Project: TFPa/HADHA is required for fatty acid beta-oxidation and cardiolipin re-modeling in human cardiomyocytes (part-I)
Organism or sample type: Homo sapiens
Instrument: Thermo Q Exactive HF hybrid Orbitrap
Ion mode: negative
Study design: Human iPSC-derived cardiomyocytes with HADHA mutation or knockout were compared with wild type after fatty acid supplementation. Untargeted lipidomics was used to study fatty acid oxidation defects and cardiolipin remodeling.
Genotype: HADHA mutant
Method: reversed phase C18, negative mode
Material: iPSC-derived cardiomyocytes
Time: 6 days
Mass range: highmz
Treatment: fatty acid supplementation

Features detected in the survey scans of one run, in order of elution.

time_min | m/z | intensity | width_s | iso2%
6.03 | 1381.9563 | 3.6e4 | 3 | -
6.03 | 1586.1085 | 2.9e4 | 4 | -
6.03 | 1479.9855 | 2.6e4 | 31 | -
6.03 | 1715.1478 | 2.4e4 | 5 | -
6.04 | 1613.2043 | 3.3e4 | 4 | -
6.04 | 1555.9234 | 3.2e4 | 2 | -
6.04 | 1379.9906 | 2.7e4 | 23 | -
6.04 | 1668.2605 | 2.4e4 | 4 | -
6.04 | 1557.3582 | 2.1e4 | 3 | -
6.04 | 1556.4028 | 2.8e4 | 5 | 53
6.04 | 1267.8682 | 2.1e4 | 4 | -
6.06 | 1586.2136 | 5.3e4 | 4 | -
6.06 | 1587.1077 | 3.2e4 | 6 | -
6.06 | 1303.1025 | 2.4e4 | 4 | 61
6.06 | 1716.2404 | 1.1e5 | 6 | -
6.06 | 1648.2420 | 7.7e4 | 3 | -
6.06 | 1624.1374 | 7.1e4 | 6 | -
6.06 | 1591.1674 | 6.1e4 | 8 | -
6.06 | 1484.1065 | 6.0e4 | 4 | -
6.06 | 1823.8276 | 5.1e4 | 2 | 72
6.06 | 1529.1818 | 5.0e4 | 4 | -
6.06 | 1502.1543 | 4.7e4 | 5 | 48
6.06 | 1626.1571 | 4.6e4 | 6 | -
6.06 | 1535.1229 | 4.0e4 | 4 | -
6.06 | 1487.1274 | 3.4e4 | 5 | -
6.06 | 1714.1488 | 3.0e4 | 3 | -
6.06 | 1543.1589 | 3.0e4 | 1 | -
6.06 | 1822.8270 | 2.8e4 | 2 | -
6.06 | 1669.2591 | 2.4e4 | 5 | -
6.06 | 1619.1525 | 1.7e4 | 5 | -
6.06 | 1383.9606 | 1.8e4 | 4 | -
6.08 | 1560.0937 | 1.4e5 | 5 | -
6.08 | 1625.1496 | 9.0e4 | 6 | -
6.08 | 1641.1650 | 6.1e4 | 6 | -
6.08 | 1269.0824 | 4.2e4 | 2 | 35
6.08 | 1649.2433 | 2.9e4 | 3 | -
6.08 | 1628.1861 | 2.3e4 | 5 | -
6.08 | 1742.2576 | 2.3e4 | 3 | -
6.08 | 1728.2386 | 3.3e4 | 3 | 59
6.09 | 1646.2337 | 1.4e5 | 4 | -
6.09 | 1651.1711 | 3.2e4 | 4 | 33
6.09 | 1686.2628 | 3.0e4 | 4 | -
6.09 | 1720.2027 | 1.8e4 | 4 | -
6.09 | 1721.1826 | 1.8e4 | 2 | -
6.09 | 1573.1461 | 1.6e4 | 3 | -
6.09 | 1509.1617 | 1.4e5 | 3 | -
6.09 | 1642.1446 | 2.8e4 | 3 | -
6.09 | 1598.1469 | 2.0e4 | 2 | -
6.09 | 1706.1530 | 1.8e4 | 4 | 59
6.09 | 1606.1896 | 1.7e4 | 3 | -
6.10 | 1588.1502 | 1.2e5 | 3 | 80
6.10 | 1672.2623 | 2.3e4 | 4 | -
6.10 | 1596.1714 | 1.8e4 | 5 | -
6.10 | 1574.1359 | 4.7e4 | 3 | -
6.10 | 1572.1380 | 2.1e4 | 3 | -
6.10 | 1435.0940 | 1.9e4 | 4 | -
6.10 | 1211.8129 | 1.8e4 | 4 | -
6.10 | 1673.2573 | 2.3e4 | 4 | -
6.10 | 1366.0800 | 2.0e4 | 3 | -
6.11 | 1480.1180 | 3.8e4 | 5 | -
6.11 | 1468.0717 | 2.8e4 | 2 | -
6.11 | 1633.2032 | 2.2e4 | 5 | -
6.11 | 1614.1691 | 8.2e4 | 3 | 61
6.11 | 1446.0913 | 7.4e4 | 3 | 48
6.11 | 1535.1818 | 6.6e4 | 6 | -
6.11 | 1536.0916 | 5.2e4 | 5 | -
6.11 | 1470.0884 | 4.3e4 | 4 | -
6.11 | 1598.1726 | 3.5e4 | 3 | -
6.11 | 1530.2004 | 3.3e4 | 2 | -
6.11 | 1617.1466 | 3.1e4 | 2 | -
6.11 | 1210.8050 | 2.6e4 | 4 | -
6.11 | 1518.0784 | 2.5e4 | 4 | -
6.11 | 1478.1113 | 2.0e4 | 2 | -
6.11 | 1365.0774 | 1.9e4 | 3 | -
6.12 | 1517.1764 | 1.1e5 | 2 | 13
6.12 | 1600.1561 | 3.5e4 | 4 | 69
6.12 | 1211.7406 | 1.6e4 | 2 | -
6.13 | 1544.0939 | 4.8e4 | 5 | -
6.13 | 1648.1888 | 4.3e4 | 3 | -
6.13 | 1622.1719 | 4.3e4 | 3 | -
6.13 | 1599.1780 | 3.5e4 | 4 | -
6.13 | 1481.1224 | 3.4e4 | 4 | -
6.13 | 1578.0660 | 2.8e4 | 3 | -
6.13 | 1632.2117 | 2.1e4 | 3 | -
6.13 | 1343.1067 | 2.0e4 | 3 | -
6.13 | 1292.0855 | 1.9e4 | 3 | -
6.13 | 1213.7623 | 1.8e4 | 4 | -
6.13 | 1587.1441 | 1.6e4 | 4 | -
6.13 | 1563.2265 | 2.8e4 | 3 | -
6.13 | 1570.0782 | 2.5e4 | 1 | -
6.13 | 1434.0895 | 2.1e4 | 5 | -
6.13 | 1576.0881 | 2.0e4 | 2 | -
6.13 | 1239.7807 | 1.6e4 | 4 | -
6.14 | 1550.1917 | 8.4e4 | 4 | 53
6.14 | 1617.1813 | 2.1e4 | 3 | -
6.14 | 1634.2087 | 1.8e4 | 2 | -
6.14 | 1505.1193 | 2.4e4 | 4 | -
6.14 | 1342.1038 | 2.1e4 | 3 | -
6.14 | 1642.1947 | 1.9e4 | 3 | -
6.15 | 1468.1140 | 7.1e4 | 3 | -
6.15 | 1555.2222 | 4.1e4 | 4 | -
6.15 | 1580.0795 | 2.5e4 | 4 | -
6.16 | 1557.2238 | 2.4e4 | 2 | -
6.16 | 1574.1773 | 2.1e4 | 4 | -
6.16 | 1482.0997 | 2.0e4 | 2 | -
6.16 | 1610.1112 | 1.9e4 | 1 | -
6.16 | 1576.2042 | 4.0e4 | 4 | -
6.16 | 1602.1034 | 4.0e4 | 6 | 100
6.16 | 1323.1194 | 1.9e4 | 2 | -
6.16 | 1460.1076 | 9.0e4 | 3 | 48
6.16 | 1469.1169 | 6.1e4 | 3 | -
6.16 | 1503.1178 | 5.1e4 | 2 | -
6.16 | 1334.0980 | 4.8e4 | 5 | -
6.16 | 1280.0879 | 4.7e4 | 2 | 40
6.16 | 1561.1957 | 4.6e4 | 5 | -
6.16 | 1594.0981 | 3.7e4 | 3 | -
6.16 | 1564.2259 | 3.3e4 | 3 | -
6.16 | 1498.9001 | 2.7e4 | 3 | -
6.16 | 1581.2269 | 1.7e4 | 2 | -
6.17 | 1569.1987 | 8.8e4 | 4 | -
6.17 | 1596.0877 | 7.3e4 | 5 | 38
6.17 | 1399.0928 | 4.4e4 | 5 | 60
6.17 | 1499.3499 | 3.5e4 | 3 | -
6.17 | 1505.1968 | 3.1e4 | 3 | -
6.17 | 1499.3057 | 2.3e4 | 2 | -
6.17 | 1679.0965 | 1.9e4 | 3 | -
6.17 | 1251.8748 | 1.7e4 | 1 | -
6.17 | 1391.0910 | 5.4e4 | 5 | 54
6.17 | 1588.0821 | 5.3e4 | 5 | 42
6.17 | 1556.2293 | 3.9e4 | 3 | -
6.17 | 1348.1155 | 2.7e4 | 3 | 57
6.17 | 1490.3390 | 2.6e4 | 4 | -
6.17 | 1581.0982 | 2.3e4 | 3 | -
6.18 | 1510.1939 | 9.1e4 | 3 | -
6.18 | 1489.8934 | 2.9e4 | 3 | -
6.18 | 1486.1184 | 2.8e4 | 4 | -
6.18 | 1347.1304 | 2.2e4 | 4 | -
6.19 | 1509.1879 | 9.2e4 | 2 | -
6.19 | 1503.1898 | 2.8e4 | 4 | -
6.20 | 1294.1022 | 2.2e4 | 4 | -
6.20 | 1543.1536 | 4.2e4 | 1 | -
6.20 | 1295.1062 | 3.1e4 | 4 | -
6.20 | 1303.1111 | 1.9e4 | 3 | -
6.20 | 1670.0927 | 1.7e4 | 2 | -
6.21 | 1584.1941 | 8.2e4 | 4 | -
6.21 | 1537.1344 | 6.3e4 | 4 | -
6.21 | 1279.9973 | 2.2e4 | 19 | -
6.22 | 1463.8613 | 8.7e4 | 3 | 45
6.22 | 1417.8551 | 8.4e4 | 3 | -
6.22 | 1543.2132 | 7.1e4 | 2 | -
6.22 | 1592.2009 | 7.1e4 | 5 | -
6.22 | 1358.8469 | 4.8e4 | 3 | -
6.22 | 1449.8443 | 4.0e4 | 3 | -
6.22 | 1419.8621 | 2.8e4 | 3 | -
6.22 | 1405.8469 | 2.6e4 | 3 | -
6.22 | 1621.1268 | 2.0e4 | 3 | -
6.22 | 1624.1033 | 1.9e4 | 2 | -
6.22 | 1562.1499 | 5.1e4 | 3 | -
6.22 | 1601.1589 | 3.0e4 | 4 | -
6.23 | 1477.8756 | 6.6e4 | 4 | -
6.23 | 1392.8413 | 5.2e4 | 3 | 30
6.23 | 1628.1152 | 3.8e4 | 3 | -
6.23 | 1423.8252 | 2.4e4 | 2 | -
6.23 | 1609.1181 | 1.9e4 | 2 | -
6.23 | 1357.8457 | 9.8e4 | 3 | -
6.23 | 1418.8577 | 6.1e4 | 3 | -
6.23 | 1403.8374 | 5.4e4 | 3 | -
6.23 | 1623.1052 | 3.0e4 | 4 | -
6.24 | 1563.1492 | 4.6e4 | 3 | 49
6.24 | 1600.1661 | 3.6e4 | 4 | -
6.24 | 1632.1024 | 2.9e4 | 3 | 35
6.24 | 1614.1011 | 2.2e4 | 2 | -
6.24 | 1625.2103 | 1.8e4 | 3 | -
6.24 | 1583.2475 | 7.3e4 | 2 | -
6.24 | 1575.2425 | 7.3e4 | 3 | -
6.24 | 1437.8457 | 6.9e4 | 3 | 42
6.24 | 1377.8231 | 5.5e4 | 3 | 28
6.24 | 1451.8592 | 5.3e4 | 3 | 54
6.24 | 1606.0823 | 3.0e4 | 4 | -
6.24 | 1426.1189 | 2.4e4 | 4 | -
6.24 | 1331.8176 | 1.9e4 | 2 | 43
6.25 | 1581.1434 | 1.3e5 | 2 | -
6.25 | 1609.2660 | 1.2e5 | 2 | 48
6.25 | 1391.8396 | 6.6e4 | 3 | -
6.25 | 1553.2278 | 2.5e4 | 3 | -
6.25 | 1576.1407 | 2.5e4 | 3 | -
6.25 | 1427.8171 | 2.2e4 | 2 | 73
6.25 | 1424.8341 | 1.9e4 | 3 | -
6.25 | 1601.2662 | 3.5e4 | 3 | -
6.25 | 1370.1285 | 2.7e4 | 2 | 55
6.25 | 1571.2339 | 1.7e4 | 2 | -
6.25 | 1212.7531 | 2.1e4 | 4 | -
6.25 | 1587.2538 | 1.7e4 | 1 | -
6.25 | 1544.2138 | 2.6e4 | 1 | -
6.25 | 1691.2741 | 1.9e4 | 3 | -
6.25 | 1612.2758 | 1.7e4 | 3 | -
6.26 | 1585.2537 | 3.2e4 | 1 | -
6.26 | 1211.7498 | 3.4e4 | 4 | -
6.26 | 1361.8683 | 2.8e4 | 6 | -
6.28 | 1362.8717 | 2.3e4 | 6 | -
6.28 | 1595.2279 | 2.0e4 | 5 | -
6.30 | 1569.2038 | 2.1e4 | 1 | -
6.30 | 1572.1328 | 1.2e5 | 5 | -
6.30 | 1596.1282 | 6.0e4 | 3 | -
6.30 | 1656.1280 | 3.0e4 | 4 | 57
6.30 | 1511.1547 | 2.5e4 | 6 | -
6.30 | 1644.2321 | 1.9e4 | 3 | -
6.30 | 1624.1817 | 1.8e4 | 4 | 82
6.30 | 1640.1063 | 5.5e4 | 5 | 55
6.30 | 1662.1376 | 2.9e4 | 3 | 108
6.30 | 1543.1831 | 2.6e4 | 3 | -
6.30 | 1621.1362 | 2.4e4 | 3 | -
6.30 | 1603.2585 | 2.4e4 | 5 | -
6.30 | 1590.0972 | 2.4e4 | 6 | -
6.30 | 1634.2120 | 2.3e4 | 4 | -
6.30 | 1539.1558 | 2.1e4 | 6 | -
6.32 | 1549.1377 | 1.0e5 | 4 | -
6.32 | 1595.1208 | 2.7e4 | 3 | -
6.32 | 1620.1220 | 2.1e4 | 4 | -
6.32 | 1632.1973 | 2.0e4 | 2 | -
6.32 | 1635.1853 | 1.9e4 | 2 | -
6.32 | 1498.1234 | 1.1e5 | 4 | -
6.32 | 1637.1252 | 6.6e4 | 4 | 92
6.32 | 1614.0884 | 5.8e4 | 5 | -
6.32 | 1570.1116 | 5.2e4 | 3 | -
6.32 | 1520.1014 | 4.5e4 | 4 | -
6.32 | 1537.1629 | 3.9e4 | 5 | -
6.32 | 1591.0999 | 3.0e4 | 5 | -
6.32 | 1622.1041 | 2.9e4 | 3 | -
6.32 | 1589.0883 | 2.0e4 | 6 | -
6.33 | 1594.1176 | 2.1e4 | 3 | -
6.33 | 1612.0835 | 5.6e4 | 5 | -
6.33 | 1399.0967 | 5.4e4 | 3 | 60
6.33 | 1512.1394 | 3.5e4 | 5 | -
6.33 | 1623.1107 | 3.1e4 | 3 | -
6.33 | 1588.0744 | 2.9e4 | 5 | -
6.33 | 1425.1151 | 2.8e4 | 3 | 70
6.33 | 1618.1200 | 2.3e4 | 4 | -
6.33 | 1563.1807 | 2.1e4 | 5 | -
6.33 | 1471.1410 | 1.7e4 | 3 | 60
6.33 | 1277.8998 | 1.6e4 | 3 | -
6.33 | 1636.1209 | 6.9e4 | 4 | -
6.33 | 1630.1079 | 4.9e4 | 4 | -
6.33 | 1604.0882 | 3.1e4 | 4 | -
6.33 | 1606.1914 | 2.6e4 | 3 | -
6.33 | 1514.1841 | 2.2e4 | 4 | -
6.33 | 1543.1178 | 1.9e4 | 1 | -
6.34 | 1568.1187 | 1.9e4 | 2 | -
6.34 | 1607.1803 | 2.5e4 | 4 | -
6.34 | 1586.0592 | 2.3e4 | 4 | -
6.34 | 1261.8520 | 1.7e4 | 4 | -
6.35 | 1610.1071 | 4.1e4 | 4 | -
6.35 | 1597.1029 | 2.1e4 | 2 | -
6.35 | 1912.3533 | 6.3e4 | 3 | 79
6.35 | 1584.1636 | 6.1e4 | 5 | -
6.35 | 1608.1873 | 5.3e4 | 4 | -
6.35 | 1553.2062 | 3.2e4 | 2 | -
6.35 | 1587.0631 | 2.6e4 | 4 | -
6.35 | 1544.0944 | 2.0e4 | 3 | -
6.35 | 1654.1455 | 1.6e4 | 4 | -
6.36 | 1291.8623 | 6.8e4 | 4 | 34
6.36 | 1740.2856 | 2.6e4 | 3 | 58
6.36 | 1520.1327 | 3.9e4 | 2 | -
6.37 | 1618.2196 | 1.2e5 | 3 | -
6.37 | 1542.1206 | 3.6e4 | 2 | -
6.37 | 1621.2386 | 2.4e4 | 5 | -
6.37 | 1968.3363 | 1.8e4 | 3 | -
6.37 | 1660.1911 | 1.6e4 | 2 | -
6.37 | 1650.1618 | 2.6e4 | 3 | -
6.38 | 1674.2036 | 5.5e4 | 2 | 76
6.38 | 1860.3238 | 4.3e4 | 2 | 72
6.38 | 1518.1899 | 3.1e4 | 5 | -
6.38 | 1651.1689 | 2.9e4 | 3 | 43
6.38 | 1969.3460 | 2.6e4 | 2 | -
6.38 | 1714.2657 | 2.4e4 | 3 | -
6.38 | 1215.7818 | 5.2e4 | 6 | -
6.38 | 1646.2687 | 3.0e4 | 3 | 57
6.38 | 1331.1362 | 2.6e4 | 3 | 50
6.38 | 1700.2217 | 2.2e4 | 3 | 85
6.39 | 1250.7493 | 1.8e4 | 3 | 78
6.39 | 1260.7818 | 6.6e4 | 4 | 26
6.39 | 1519.1928 | 2.7e4 | 5 | -
6.39 | 1904.3505 | 2.4e4 | 4 | 64
6.39 | 1296.7789 | 1.7e4 | 3 | 28
6.40 | 1274.7979 | 8.5e4 | 4 | 29
6.40 | 1457.1118 | 8.4e4 | 5 | -
6.40 | 1335.1302 | 7.1e4 | 4 | 38
6.40 | 1478.0926 | 5.8e4 | 2 | -
6.40 | 1361.1460 | 4.9e4 | 3 | 46
6.40 | 1214.7770 | 4.7e4 | 4 | -
6.40 | 1610.2153 | 4.6e4 | 4 | 46
6.40 | 1248.7820 | 4.6e4 | 4 | -
6.40 | 1545.2090 | 4.2e4 | 3 | -
6.40 | 1636.2326 | 3.2e4 | 3 | 58
6.40 | 1235.7697 | 2.3e4 | 4 | -
6.40 | 1570.2019 | 2.2e4 | 1 | -
6.40 | 1544.2028 | 6.3e4 | 3 | -
6.40 | 1450.1597 | 4.9e4 | 2 | 48
6.40 | 1234.7661 | 3.3e4 | 4 | -
6.41 | 1496.1025 | 6.2e4 | 3 | -
6.41 | 1624.1928 | 2.3e4 | 2 | 102
6.41 | 1474.1230 | 8.5e4 | 3 | -
6.41 | 1542.1906 | 8.2e4 | 2 | -
6.41 | 1476.1831 | 6.1e4 | 3 | -
6.41 | 1568.2055 | 6.1e4 | 3 | -
6.41 | 1836.3245 | 5.3e4 | 4 | 66
6.41 | 1504.1070 | 4.3e4 | 6 | -
6.41 | 1338.8715 | 3.1e4 | 4 | -
6.41 | 1810.3099 | 2.8e4 | 3 | 69
6.41 | 1492.0902 | 1.8e4 | 4 | -
6.42 | 1570.2176 | 4.1e4 | 2 | -
6.42 | 1863.3432 | 2.9e4 | 3 | -
6.42 | 1560.1771 | 2.0e4 | 4 | -
6.42 | 1650.2096 | 1.7e4 | 2 | 93
6.43 | 1428.0772 | 1.0e5 | 3 | 45
6.43 | 1478.1831 | 3.0e4 | 3 | -
6.43 | 1397.8904 | 2.2e4 | 4 | -
6.43 | 1864.3465 | 1.7e4 | 3 | -
6.43 | 1500.1385 | 1.4e5 | 5 | -
6.43 | 1522.1193 | 9.5e4 | 5 | -
6.43 | 1337.8673 | 4.4e4 | 4 | -
6.43 | 1581.0810 | 1.8e4 | 4 | -
6.43 | 1561.1726 | 1.8e4 | 4 | -
6.44 | 1373.8413 | 1.9e4 | 4 | -
6.44 | 1514.0606 | 3.7e4 | 3 | -
6.44 | 1580.0832 | 1.8e4 | 4 | -
6.44 | 1517.0806 | 1.9e4 | 3 | -
6.45 | 1532.1412 | 9.4e4 | 3 | -
6.45 | 1502.1967 | 8.4e4 | 2 | -
6.45 | 1505.1113 | 4.4e4 | 6 | -
6.45 | 1512.0548 | 3.4e4 | 3 | -
6.45 | 1590.1080 | 3.1e4 | 5 | -
6.45 | 1536.0801 | 3.0e4 | 3 | -
6.45 | 1311.8521 | 2.5e4 | 4 | -
6.45 | 1585.2005 | 2.4e4 | 4 | -
6.45 | 1431.0929 | 2.1e4 | 5 | -
6.45 | 1494.0932 | 2.0e4 | 4 | -
6.45 | 1604.1040 | 2.0e4 | 4 | -
6.45 | 1617.1261 | 2.0e4 | 1 | 71
6.45 | 1374.8450 | 1.8e4 | 4 | 40
6.45 | 1367.1636 | 1.7e4 | 4 | -
6.45 | 1529.1871 | 2.0e4 | 2 | -
6.46 | 1591.1044 | 3.0e4 | 4 | 71
6.46 | 1538.0688 | 8.4e4 | 3 | 90
6.46 | 1564.0912 | 7.2e4 | 3 | 94
6.46 | 1543.1009 | 4.6e4 | 4 | 60
6.46 | 1504.1980 | 4.0e4 | 3 | -
6.46 | 1521.1092 | 3.9e4 | 4 | -
6.46 | 1556.1000 | 3.9e4 | 2 | -
6.46 | 1638.0928 | 2.7e4 | 4 | -
6.46 | 1616.1313 | 2.5e4 | 2 | -
6.46 | 1297.8694 | 1.9e4 | 3 | -
6.46 | 1366.1607 | 1.9e4 | 4 | -
6.46 | 1279.1032 | 1.9e4 | 4 | -
6.46 | 1463.1380 | 1.9e4 | 5 | -
6.46 | 1602.0825 | 1.9e4 | 2 | -
6.46 | 1644.1198 | 1.9e4 | 3 | -
6.46 | 1578.0767 | 1.8e4 | 4 | -
6.47 | 1570.1222 | 2.6e4 | 2 | -
6.47 | 1562.1085 | 9.2e4 | 3 | -
6.47 | 1557.1051 | 3.9e4 | 2 | -
6.47 | 1639.0970 | 2.3e4 | 3 | -
6.47 | 1499.1501 | 2.3e4 | 3 | -
6.47 | 1237.8463 | 2.2e4 | 3 | 32
6.47 | 1646.1104 | 2.2e4 | 4 | -
6.47 | 1278.1027 | 1.8e4 | 4 | -
6.47 | 1579.0803 | 1.8e4 | 3 | -
6.48 | 1496.1489 | 1.1e5 | 3 | -
6.48 | 1518.1157 | 6.7e4 | 4 | 76
6.48 | 1607.0968 | 3.9e4 | 4 | -
6.48 | 1609.1082 | 2.3e4 | 3 | -
6.48 | 1516.1641 | 1.8e4 | 3 | -
6.48 | 1570.1089 | 1.9e4 | 3 | -
6.48 | 1579.1814 | 2.4e4 | 3 | -
6.49 | 1497.1518 | 9.7e4 | 3 | -
6.49 | 1606.0926 | 4.1e4 | 4 | -
6.49 | 1588.1311 | 3.5e4 | 4 | -
6.49 | 1624.1212 | 2.9e4 | 3 | 57
6.49 | 1557.1337 | 2.6e4 | 2 | -
6.49 | 1349.8675 | 2.3e4 | 4 | -
6.49 | 1509.1444 | 1.0e5 | 5 | -
6.49 | 1574.1528 | 7.7e4 | 3 | -
6.49 | 1535.1601 | 6.0e4 | 4 | 24
6.49 | 1630.1348 | 6.0e4 | 3 | 95
6.49 | 1530.1382 | 5.6e4 | 3 | -
6.49 | 1608.0980 | 3.8e4 | 4 | -
6.49 | 1611.1259 | 2.5e4 | 3 | 65
6.49 | 1698.1591 | 2.0e4 | 3 | 88
6.49 | 1674.1275 | 1.7e4 | 3 | 84
6.49 | 1706.1189 | 1.6e4 | 4 | 59
6.50 | 1700.2851 | 8.6e4 | 3 | 58
6.50 | 1564.1766 | 5.3e4 | 2 | 48
6.50 | 1598.1577 | 2.6e4 | 3 | -
6.50 | 1768.3151 | 4.3e4 | 2 | -
6.50 | 1586.1479 | 3.6e4 | 3 | -
6.50 | 1436.1347 | 2.6e4 | 3 | -
6.51 | 1502.1576 | 6.6e4 | 4 | -
6.51 | 1602.1942 | 4.7e4 | 3 | 51
6.51 | 1620.1817 | 2.8e4 | 3 | 53
6.51 | 1599.1591 | 2.3e4 | 3 | -
